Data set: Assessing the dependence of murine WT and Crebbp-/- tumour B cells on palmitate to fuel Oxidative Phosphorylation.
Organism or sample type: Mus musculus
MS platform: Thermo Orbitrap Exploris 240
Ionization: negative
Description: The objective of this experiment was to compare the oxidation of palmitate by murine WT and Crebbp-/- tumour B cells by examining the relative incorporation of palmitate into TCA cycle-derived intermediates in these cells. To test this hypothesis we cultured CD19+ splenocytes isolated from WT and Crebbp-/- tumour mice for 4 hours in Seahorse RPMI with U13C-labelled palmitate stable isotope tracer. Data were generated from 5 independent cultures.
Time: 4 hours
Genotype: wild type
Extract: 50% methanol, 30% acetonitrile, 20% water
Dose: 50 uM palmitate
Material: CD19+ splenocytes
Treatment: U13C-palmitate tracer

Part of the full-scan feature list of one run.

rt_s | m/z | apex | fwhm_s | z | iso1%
545 | 422.972 | 8.6e4 | 3 | - | -
545 | 420.964 | 8.1e4 | 5 | - | -
545 | 683.029 | 6.7e4 | 3 | - | -
545 | 88.988 | 6.0e4 | 7 | - | -
545 | 563.991 | 5.7e4 | 4 | - | -
546 | 174.947 | 7.0e5 | 6 | - | -
546 | 259.971 | 3.8e5 | 5 | - | -
546 | 314.880 | 3.7e5 | 3 | - | -
546 | 252.924 | 3.4e5 | 3 | - | -
546 | 357.947 | 3.3e5 | 3 | - | -
546 | 234.914 | 2.8e5 | 3 | - | -
546 | 219.978 | 2.0e5 | 6 | - | -
546 | 377.922 | 1.3e5 | 3 | - | -
546 | 449.076 | 1.1e5 | 4 | - | -
546 | 204.051 | 4.9e4 | 11 | - | -
546 | 238.910 | 4.3e4 | 4 | - | -
547 | 672.939 | 3.1e5 | 3 | - | -
547 | 335.966 | 3.0e5 | 4 | - | -
547 | 523.999 | 2.9e5 | 7 | - | -
547 | 555.865 | 2.4e5 | 4 | - | -
547 | 770.916 | 2.1e5 | 4 | - | -
547 | 96.960 | 2.1e5 | 5 | - | -
547 | 455.924 | 2.0e5 | 4 | - | -
547 | 553.901 | 1.7e5 | 3 | - | -
547 | 743.008 | 6.7e4 | 5 | - | -
548 | 433.942 | 4.9e5 | 5 | - | -
548 | 197.895 | 4.2e5 | 4 | - | -
548 | 178.884 | 3.0e5 | 4 | - | -
548 | 651.879 | 1.7e5 | 4 | - | -
548 | 749.856 | 1.4e5 | 3 | - | -
548 | 621.976 | 9.1e4 | 10 | - | -
548 | 198.893 | 8.9e4 | 11 | - | -
548 | 849.795 | 8.3e4 | 6 | - | -
548 | 729.315 | 7.5e4 | 4 | - | -
548 | 788.834 | 7.4e4 | 6 | - | -
548 | 196.951 | 6.3e5 | 4 | - | -
548 | 158.925 | 6.2e5 | 4 | - | -
548 | 629.896 | 5.3e5 | 6 | - | -
548 | 727.873 | 3.9e5 | 5 | - | -
548 | 825.850 | 1.7e5 | 10 | - | -
548 | 816.302 | 8.0e4 | 6 | - | -
548 | 706.352 | 6.1e4 | 8 | - | -
548 | 767.313 | 6.0e4 | 8 | - | -
548 | 300.026 | 5.9e4 | 19 | - | -
548 | 189.004 | 3.8e4 | 7 | - | -
549 | 804.329 | 1.8e5 | 7 | - | -
549 | 815.320 | 1.0e5 | 4 | - | -
549 | 852.282 | 8.4e4 | 9 | - | -
550 | 96.972 | 7.2e5 | 8 | - | -
550 | 298.858 | 2.7e5 | 18 | - | -
550 | 842.787 | 1.0e5 | 13 | - | -
550 | 755.340 | 9.8e4 | 10 | - | -
550 | 140.977 | 7.0e4 | 15 | - | -
550 | 309.061 | 6.8e4 | 149 | - | -
550 | 105.038 | 5.4e4 | 34 | - | -
550 | 298.047 | 5.0e4 | 30 | - | -
550 | 155.046 | 3.7e4 | 14 | - | -
550 | 226.007 | 3.4e4 | 33 | - | -
551 | 791.321 | 6.1e5 | 10 | - | -
551 | 880.785 | 3.5e5 | 11 | - | -
551 | 496.863 | 2.6e5 | 20 | - | -
551 | 132.946 | 1.4e5 | 7 | - | -
551 | 512.832 | 9.8e4 | 10 | - | -
551 | 831.796 | 8.3e4 | 8 | - | -
551 | 803.294 | 7.6e4 | 14 | - | -
551 | 322.045 | 6.5e4 | 6 | - | -
551 | 76.093 | 5.9e4 | 10 | - | -
551 | 195.997 | 3.8e4 | 29 | - | -
552 | 135.093 | 5.6e5 | 211 | - | -
552 | 73.030 | 5.4e5 | 9 | - | -
552 | 89.024 | 5.1e5 | 6 | - | -
552 | 742.333 | 4.0e5 | 9 | 1 | 15
552 | 398.886 | 2.3e5 | 16 | - | -
552 | 889.298 | 1.8e5 | 8 | - | -
552 | 514.827 | 1.8e5 | 21 | - | -
552 | 301.006 | 1.0e5 | 159 | - | -
552 | 839.363 | 6.8e4 | 12 | - | -
552 | 397.890 | 6.6e4 | 18 | - | -
552 | 853.317 | 6.4e4 | 11 | - | -
552 | 310.053 | 4.4e4 | 12 | - | -
552 | 97.726 | 3.5e4 | 9 | - | -
553 | 840.310 | 6.7e5 | 8 | 1 | 11
553 | 294.928 | 5.9e5 | 14 | - | -
553 | 194.941 | 3.7e5 | 13 | - | -
553 | 176.941 | 2.3e5 | 11 | - | -
553 | 634.745 | 1.2e5 | 9 | - | -
553 | 588.858 | 1.1e5 | 13 | - | -
553 | 686.835 | 1.0e5 | 7 | - | -
553 | 99.020 | 1.0e5 | 667 | - | -
553 | 416.843 | 9.1e4 | 15 | - | -
553 | 83.025 | 5.9e4 | 6 | - | -
553 | 554.779 | 5.2e4 | 41 | - | -
553 | 175.947 | 5.0e4 | 11 | - | -
553 | 176.903 | 4.7e4 | 7 | - | -
553 | 864.308 | 3.7e4 | 9 | - | -
553 | 716.763 | 3.5e4 | 11 | - | -
553 | 86.979 | 3.5e4 | 5 | - | -
553 | 198.077 | 3.4e4 | 15 | - | -
553 | 254.909 | 3.4e4 | 8 | - | -
554 | 194.951 | 3.3e5 | 8 | - | -
